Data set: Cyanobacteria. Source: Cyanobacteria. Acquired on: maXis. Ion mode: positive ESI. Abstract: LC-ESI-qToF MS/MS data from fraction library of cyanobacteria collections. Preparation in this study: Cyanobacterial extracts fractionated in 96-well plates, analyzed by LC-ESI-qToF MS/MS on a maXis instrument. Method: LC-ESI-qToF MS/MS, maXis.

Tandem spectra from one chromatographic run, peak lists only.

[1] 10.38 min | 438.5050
MAJOR:
438.5020
MODERATE:
242.2865
MINOR:
390.1674, 236.9916, 315.1801, 297.1012, 302.0955, 322.8500, 261.1573, 434.8248, 199.0281, 186.0251, 285.9809, 294.9613, 197.0148, 243.2884, 292.3560, 362.3323, 300.9828, 301.2107, 96.1256, 406.2351, 186.8892, 269.1020, 327.1729, 371.1625

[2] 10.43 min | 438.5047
MAJOR:
438.5032
MODERATE:
371.1579
MINOR:
214.2496, 372.2555, 104.1003, 187.8588, 436.2574, 100.0135, 436.5026, 254.1271, 302.1700, 246.8740, 242.2840, 389.1795, 431.9951, 186.2232, 436.7272, 436.3405, 226.1214, 377.0277, 368.8234, 372.1665

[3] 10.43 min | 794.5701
MAJOR:
794.5609, 639.5284, 195.0018, 603.5255
MODERATE:
604.5291, 120.9636, 617.5470, 619.5511, 158.9614, 441.2820, 640.5262, 625.5215, 226.9600, 265.2514, 791.5650, 176.9919, 320.8664, 196.0077, 162.1388, 301.2175, 764.9904, 198.9689, 691.3929, 727.5117, 379.9196, 618.5538, 252.8803, 737.5020, 149.1331, 533.2925, 261.2505, 184.0760, 738.5240, 322.8749, 135.1192, 641.5900

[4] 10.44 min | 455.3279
MAJOR:
455.3268
MODERATE:
413.2719, 354.4104, 323.1932, 453.2953, 452.4992, 320.8609, 423.2549, 453.1937, 321.8495, 453.7912, 265.2476, 453.1428, 381.7331, 452.7871, 252.8740

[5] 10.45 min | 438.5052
MAJOR:
438.5031
MODERATE:
371.1629
MINOR:
435.3694, 77.8931, 214.2515, 415.2526, 304.8826, 111.1137, 348.9880, 357.1542, 372.1634, 435.1857, 209.8822, 391.8221, 242.2837, 237.1080, 279.2601, 401.9971, 436.5003, 145.9619, 177.1101, 303.9001, 339.2796, 389.8904, 418.4949, 330.9160, 408.2831, 301.1779

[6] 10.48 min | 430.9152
MAJOR:
226.9509
MODERATE:
158.9626, 252.8712, 118.9235, 144.0616, 428.2421, 187.0768, 314.8514, 319.0531, 144.1069, 318.8683, 428.7394, 224.9349, 428.4824, 220.0995, 283.9819, 184.8814, 159.9690
MINOR:
429.2407, 227.9469, 429.3203, 428.3051

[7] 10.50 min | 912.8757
MAJOR:
494.5630, 495.5684
MODERATE:
438.5006, 491.2828, 441.2871, 430.9199, 226.9552, 362.9385, 496.5803, 910.6326, 639.2780, 522.6014, 442.3168, 332.1840, 562.1075, 143.9994
MINOR:
230.9223, 439.1446, 108.9407, 711.1108, 839.7524, 396.8878, 200.9528, 306.8905, 876.5630, 248.1543, 845.4478, 371.1580, 519.2413, 567.4420, 578.8516, 787.3927, 228.9609, 777.7400, 568.9313, 576.1068

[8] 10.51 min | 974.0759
MAJOR:
494.5622, 226.9504, 441.2923, 495.5631, 702.8495
MODERATE:
430.9182, 491.2772, 553.4537, 442.3014, 634.8761, 489.2784, 158.9624, 362.9256, 471.2164, 294.9287, 488.8867, 490.3177, 227.9503, 553.5350, 146.9805, 704.8707, 838.8231, 177.1205, 559.2897, 507.2452, 228.9518, 583.8608, 574.4268, 499.9395, 502.8715, 626.5273, 442.8614, 494.1920, 508.5861, 635.2191, 807.8267

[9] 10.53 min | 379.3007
MAJOR:
379.2985, 268.1820
MODERATE:
253.1580, 267.1746, 265.1924, 269.1940, 159.0848, 209.1391, 309.9030, 377.3592, 245.9056, 142.0784, 111.8575, 171.1144, 175.1221, 215.1427, 228.1487, 377.2093, 156.1046, 198.0999, 183.1188, 210.1360, 353.0106
MINOR:
186.0983, 243.9392, 247.1304, 105.0751, 109.1008, 213.1642, 222.1413, 284.2503, 175.9494, 169.1016, 255.1814, 107.9482, 250.1741

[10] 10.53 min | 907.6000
MAJOR:
441.2964, 489.2863
MODERATE:
494.5660, 442.2990, 491.2863, 490.2911, 453.3075, 455.3038, 492.2837, 226.9525, 495.5623, 443.2969, 493.2818, 322.2102, 454.3062, 439.5149
MINOR:
770.8445, 702.8674, 771.8359, 566.9067, 634.8789, 620.9962, 438.5002, 535.9703, 440.5135, 482.3174, 444.3034, 527.2346, 146.9854, 554.4814, 525.6092, 609.8200, 408.1785, 202.1791, 519.8630, 109.0654

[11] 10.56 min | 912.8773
MAJOR:
494.5633, 495.5681
MODERATE:
441.2953, 491.2873, 226.9494, 453.3098, 494.2742, 496.5771, 910.4135, 158.9626, 442.2904, 536.6096, 438.5060, 233.9289, 552.1692, 582.7803, 634.8787, 179.1338, 473.9985, 146.9830
MINOR:
436.4154, 200.9473, 442.8728, 493.8761, 436.4778, 444.1525, 242.2775, 332.8301, 752.3075, 430.9027, 639.0119, 540.9101, 337.1643, 411.1550, 489.2686, 642.8810

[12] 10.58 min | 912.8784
MAJOR:
494.5637
MODERATE:
495.5697, 438.5040, 496.5784, 909.6524, 226.9532, 441.3073, 910.6554, 383.2159, 301.1796, 307.0337, 853.7370, 610.9164, 883.1155, 174.9372, 449.1445, 235.1235, 478.3234, 158.9701, 849.5906, 869.4787
MINOR:
770.8357, 639.2886, 299.1971, 490.3886, 687.7090, 393.1861, 495.3334, 316.1629, 497.3892, 268.9616, 294.9351, 420.8634, 423.0257, 489.2823, 493.2881

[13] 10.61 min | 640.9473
MAJOR:
640.9437, 603.3656
MODERATE:
362.9312, 158.9644, 639.4059, 619.2916, 226.9513, 506.9409, 600.2217, 637.4133, 217.0634, 283.2649, 357.2708, 504.2115, 260.8904, 391.2944, 405.9343, 406.9613, 327.0181, 353.0406, 573.1640, 639.2282, 240.9691, 431.9290, 475.2861, 638.5039, 638.7051, 569.3543, 573.5071, 638.9565, 604.3719, 637.9719, 639.3134

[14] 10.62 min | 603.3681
MAJOR:
603.3640
MODERATE:
601.5970, 362.9234, 535.4349, 556.2211, 600.8786
MINOR:
116.1278, 179.1044, 601.1335, 135.1238, 214.1502, 226.9496, 469.8008, 600.4643, 438.8880, 243.9529, 318.8719, 601.3889, 158.9693, 430.9382, 536.4340, 599.8948, 342.3838, 238.8792, 282.2676, 465.7982, 492.2498, 504.4991, 502.5047, 566.8735, 601.6419, 543.3063, 546.0650, 570.3517, 490.7675, 569.2829

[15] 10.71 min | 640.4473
MAJOR:
640.4425
MINOR:
226.9530, 371.1572, 359.2592, 630.4685, 470.9314, 570.8696, 471.3504, 311.2987, 520.5753, 484.4047, 638.3846, 625.4072, 611.4276, 279.2000, 482.7637, 215.0684, 502.7555, 638.4556, 312.0013, 442.8698, 428.2228, 430.9202, 636.6694, 176.0232, 228.9583, 637.9537, 638.6141, 273.1714, 463.0705, 638.5286, 227.9554, 637.6760

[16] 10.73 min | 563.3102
MAJOR:
561.3073, 563.3039, 226.9503, 362.9255
MODERATE:
158.9650, 430.9075, 560.3821, 294.9359, 327.1276, 359.3649, 291.1118, 270.9755, 363.1130, 357.1380, 525.3235, 474.3751, 282.3109, 425.8811, 504.3675, 216.9314, 227.2358, 326.0721, 431.2218, 362.8627, 306.9463, 447.6735, 498.3168, 311.1442, 430.8376, 478.3665, 561.4897, 95.9325, 399.3018, 241.1172, 391.3020, 526.2159

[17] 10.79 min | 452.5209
MAJOR:
452.5194, 368.2386
MODERATE:
246.9895, 190.9809, 352.8175, 385.1658, 252.8755, 450.1949, 257.1350, 413.2703, 384.4124, 189.0156, 208.0784, 242.2867, 315.1551, 374.3468, 437.4951, 316.0955, 245.9461, 450.5350, 371.1760

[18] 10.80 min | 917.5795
MAJOR:
552.2676, 226.9520, 789.9907, 430.9155, 917.5730, 494.5688, 551.2645, 495.5702, 362.9309, 441.2979, 438.5038, 302.1851, 514.8431, 553.2736, 716.4539, 474.1194, 332.1296, 487.2952, 263.1643, 478.9760, 158.9676, 512.8629, 566.8733, 908.8163, 753.1859, 388.8417, 400.2488, 639.3434, 790.4949
MODERATE:
705.8988, 222.1975, 580.2649, 775.2336, 914.7809, 243.9466, 495.3760

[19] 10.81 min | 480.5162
MAJOR:
480.5131, 228.2328, 441.2954
MODERATE:
256.2614, 477.3159, 257.2684, 180.0831, 352.3789, 338.9423, 228.2689, 243.2510, 265.9576, 158.9622, 284.2972, 411.0902, 229.2290, 443.3013, 294.9337, 357.1352, 395.2998, 458.8622, 476.3796, 147.9955, 440.2104, 478.1577, 397.1813, 271.9591, 442.3010

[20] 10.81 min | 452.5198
MAJOR:
452.5199, 413.2652
MODERATE:
190.9946, 419.3377, 224.0792, 244.9267, 373.1505, 205.1609, 286.1994, 444.1522, 300.7824, 371.1541, 180.9895, 228.2298, 184.9463

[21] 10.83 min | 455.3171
MAJOR:
455.3152
MODERATE:
452.5186, 453.5247, 453.2995
MINOR:
173.0578, 156.0375, 351.7406, 182.8953, 437.4885, 320.8542, 347.2838, 439.2550, 413.2544, 453.8081, 250.8891, 287.1969, 249.8847, 420.3535, 452.2922, 275.1599, 423.6766, 185.8866, 242.9346, 259.9719, 323.2361, 236.0795, 294.9373, 413.4743, 252.8817, 184.8890, 452.8223

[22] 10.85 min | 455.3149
MAJOR:
455.3127, 452.5191
MODERATE:
453.5197, 413.2661, 184.8874
MINOR:
385.1896, 308.1435, 144.9922, 158.9637, 242.8726, 331.0101, 412.2856, 363.2156, 419.7415, 165.0981, 389.2266, 270.9822, 388.8557, 244.8645, 418.6821, 452.7993, 329.1916, 452.1776, 453.4691, 320.8688, 322.0459, 156.1394, 243.2573, 371.1631, 440.2900, 448.7017, 252.8745, 453.2635

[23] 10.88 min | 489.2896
MAJOR:
489.2871, 453.3105
MODERATE:
455.3071, 454.3124, 486.7993
MINOR:
456.3110, 226.9541, 319.8143, 454.3722, 460.2959, 270.3157, 389.1992, 453.4776, 111.1160, 319.1314, 454.7667, 313.1519, 417.3234, 158.9644, 216.9195, 231.2945, 387.2779, 242.8447, 310.1343, 379.1210, 227.0380, 362.9426, 375.2833, 457.3165, 486.3297, 331.2528, 454.4061, 184.8896, 333.4113, 449.7477, 468.3831

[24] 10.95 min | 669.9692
MAJOR:
669.9684, 226.9485
MODERATE:
362.9185, 430.9128, 158.9636, 159.9669, 567.9114, 529.8237, 603.3406, 639.4190, 640.9368, 535.4358, 666.9880, 538.6038, 606.6298, 620.4506, 311.3022, 401.9226, 218.9201, 265.9641, 362.0861, 396.3647, 536.7766, 633.1545, 666.6528, 227.9413, 448.1873, 462.8607, 499.3568, 580.7108, 655.4391, 498.8958, 667.3169, 667.3920, 667.5671, 667.7200

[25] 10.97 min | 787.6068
MAJOR:
184.0748, 787.6037, 226.9520, 631.5687, 617.5541
MODERATE:
632.5649, 606.5609, 184.1056, 629.5457, 786.0607, 785.5777, 455.2631, 265.1599, 784.5654, 186.0798, 447.9081, 648.3413, 170.0590, 194.9976, 320.8826, 515.8851, 372.9083, 158.9643, 301.1345, 399.2422, 633.5622, 247.2392, 621.1100, 694.4674, 192.9494, 566.8876, 605.5432, 117.8993, 216.9196, 120.9678, 759.6550

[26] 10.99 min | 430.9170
MAJOR:
226.9503
MODERATE:
428.2369, 429.3779, 158.9651, 429.3196, 215.0393, 320.8614, 227.9545, 428.3110, 428.4208, 169.0059, 230.0886, 294.9361, 264.2535, 362.9255, 363.1777, 123.1399, 135.0521, 149.0190, 312.3021, 429.2738, 290.1790

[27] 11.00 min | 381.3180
MAJOR:
342.2236, 381.3158, 343.2231
MODERATE:
315.2114, 344.2195, 191.0800, 170.1115, 146.1086, 245.2290, 106.9601, 130.9692, 130.1690, 214.1358, 217.1074, 227.1392, 128.9572, 173.0952, 245.1293, 253.1035, 89.9573, 189.0663, 44.9570, 262.1229, 157.0882, 203.0884, 216.0822, 127.0301, 175.0320, 199.1067, 132.9903, 243.9406, 169.0939, 209.1276, 248.1043, 274.2613, 45.0345

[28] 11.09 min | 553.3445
MAJOR:
497.2779, 498.2804
MODERATE:
226.9491, 550.6264, 441.2158, 551.6368, 551.3538
MINOR:
499.2826, 442.2048, 551.5974, 492.5459, 553.3466, 118.1175, 253.8413, 469.0587, 512.3939, 327.1720, 365.3153, 529.4980, 283.3146, 362.9321, 385.1519, 452.5086, 511.3629, 550.3508, 489.2868, 549.0398, 386.1737, 500.2906, 303.2062, 456.3179, 367.3415

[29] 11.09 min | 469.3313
MAJOR:
469.3283, 466.5303
MODERATE:
467.3654, 467.3262, 200.9552, 467.5375, 466.8203, 452.3758, 331.1762, 95.0826, 314.3393, 467.7857, 398.2167, 437.4962, 199.0025, 243.1111, 467.2906, 189.0135, 429.3061, 226.9537, 170.0680, 226.2587, 263.0899, 452.1896
MINOR:
158.9604, 466.3063

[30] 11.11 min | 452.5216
MAJOR:
452.5171
MODERATE:
184.8947, 450.3577, 225.0929, 187.0766, 449.3576, 254.2822, 305.1567, 450.2443, 413.1136, 414.7047, 167.9518, 158.9616, 409.3607, 413.2618, 319.1523, 385.1811, 450.2900, 371.1539
MINOR:
434.3344, 450.4985, 382.3092

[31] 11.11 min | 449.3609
MAJOR:
449.3581, 226.9511
MODERATE:
178.9817, 184.8920, 351.8633, 384.9156, 381.3038, 447.3784, 149.0260, 265.9282, 158.9641, 323.3752, 188.9843, 239.1219, 446.3394, 228.2673, 447.2816, 225.1257, 242.9245, 405.3084, 429.2608, 187.0750, 246.0894, 314.1735, 371.8289, 447.1800, 259.0161

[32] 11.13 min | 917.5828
MAJOR:
917.5771, 551.2617, 552.2699, 639.2802, 553.2672, 226.9491
MODERATE:
677.9706, 640.2856, 607.2527, 830.5737, 430.9092, 579.2610, 580.2618, 847.5025, 471.3327, 789.9861, 521.2516, 651.8873, 469.3317, 327.1292, 480.2552, 535.2742, 831.5715, 455.3434, 822.6084, 436.9470, 453.9559, 459.3052, 200.9486, 483.0170, 839.1233, 565.2820, 832.5667, 242.9250, 305.9846, 352.8980

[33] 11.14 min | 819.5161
MAJOR:
819.5095, 146.9808, 198.9732, 226.9507, 759.5118, 639.5361, 640.5329, 764.5427, 817.5256, 760.8395, 816.5392, 728.8048, 538.2432
MODERATE:
762.5035, 464.2313, 441.8733, 327.2206, 469.3174, 279.2597, 465.1493, 417.9937, 618.5507, 181.9936, 488.8778, 265.2522, 530.8589, 685.1221, 694.8234, 704.7145, 765.5398, 301.1998, 469.9427, 346.8051, 645.5569, 702.8428, 763.5173

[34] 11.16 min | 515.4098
MAJOR:
515.4058, 193.1192, 237.1100
MODERATE:
238.1116, 194.1238, 471.4134
MINOR:
319.2249, 362.9269, 242.9260, 106.9517, 226.9444, 134.1170, 454.4139, 143.1624, 423.3157, 128.9728, 379.9167, 471.7835, 513.3917, 388.8453, 249.2839, 333.1928, 274.8115, 195.1225, 513.0878, 490.8066, 478.3096, 505.5656, 243.9436, 443.7619

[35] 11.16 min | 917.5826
MAJOR:
917.5777, 551.2657, 552.2697, 469.3275, 639.2783
MODERATE:
607.2623, 830.5613, 553.2719, 640.2849, 226.9505, 470.3389, 831.5737, 832.5784, 475.4155, 579.2717, 213.0244, 236.7584, 471.3025, 227.9525, 319.9491, 687.5463, 226.8818, 404.1475, 913.8257, 606.2224, 651.9026, 714.7766, 415.2115, 611.2943, 311.2949, 749.5199, 456.1973, 158.9667, 416.2313, 470.3968, 481.5705

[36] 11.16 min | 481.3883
MAJOR:
481.3845
MODERATE:
226.9447, 441.2963, 228.2296, 449.3336
MINOR:
440.4105, 243.2818, 242.8474, 256.2598, 478.3165, 275.1052, 176.9457, 258.2770, 479.2429, 270.3140, 341.7651, 256.3012, 413.2492, 464.5187, 478.9452, 478.3770

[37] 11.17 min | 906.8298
MAJOR:
226.9518
MODERATE:
158.9645, 634.8760, 770.8373, 566.8917, 362.9310, 632.2546, 198.0352, 633.5197, 601.1890, 608.9448, 792.3025, 486.3553, 581.2427, 631.2521, 385.1694, 605.5563, 222.9752, 227.9552, 605.8943, 413.2148, 198.9717, 205.1008, 226.9837, 265.9639, 592.8170, 653.0667, 275.9012, 310.2881, 430.9134, 696.4295, 438.4916, 556.2346, 627.2700, 904.5484, 456.8265

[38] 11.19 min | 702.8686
MAJOR:
430.9123, 226.9511, 158.9653, 362.9253, 498.9047
MODERATE:
431.9138, 566.8831, 699.4903, 90.9906, 198.9773, 105.0709, 155.1016, 656.9577, 135.0057, 206.1652, 641.3674, 453.8712, 524.8516, 700.4474, 473.9458, 474.3011, 698.9770, 700.3690, 88.1208, 669.9724, 560.3959, 634.8775, 670.9557, 200.9499, 263.1932, 522.6792, 699.6252, 480.5536, 280.9449, 344.1974, 469.3304

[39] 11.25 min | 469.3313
MAJOR:
469.3276
MODERATE:
466.5355, 467.5367, 467.3041, 466.8218
MINOR:
270.2910, 466.4911, 237.1136, 254.9362, 273.1862, 286.9738, 467.7309, 268.0481, 467.8018, 467.2459, 413.2753, 466.0208, 427.1646, 466.2313, 181.2062, 246.1299, 397.9346, 402.3651, 329.1693, 466.3371, 435.2953, 467.3682

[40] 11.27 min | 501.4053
MAJOR:
401.3138, 226.9502, 501.4033, 293.2086
MODERATE:
473.3956, 402.3174, 474.4016, 294.2118, 362.9208, 499.3581, 227.9498, 403.3178
MINOR:
158.9640, 113.0209, 375.2957, 388.8502, 267.8560, 430.9131, 476.4008, 164.1159, 165.1730, 498.5651, 416.9812, 184.8891, 203.1127, 181.0777, 304.2292, 323.8871, 363.9283, 460.4445, 473.4543, 189.0304, 320.8965, 475.8798, 240.9656, 252.8752
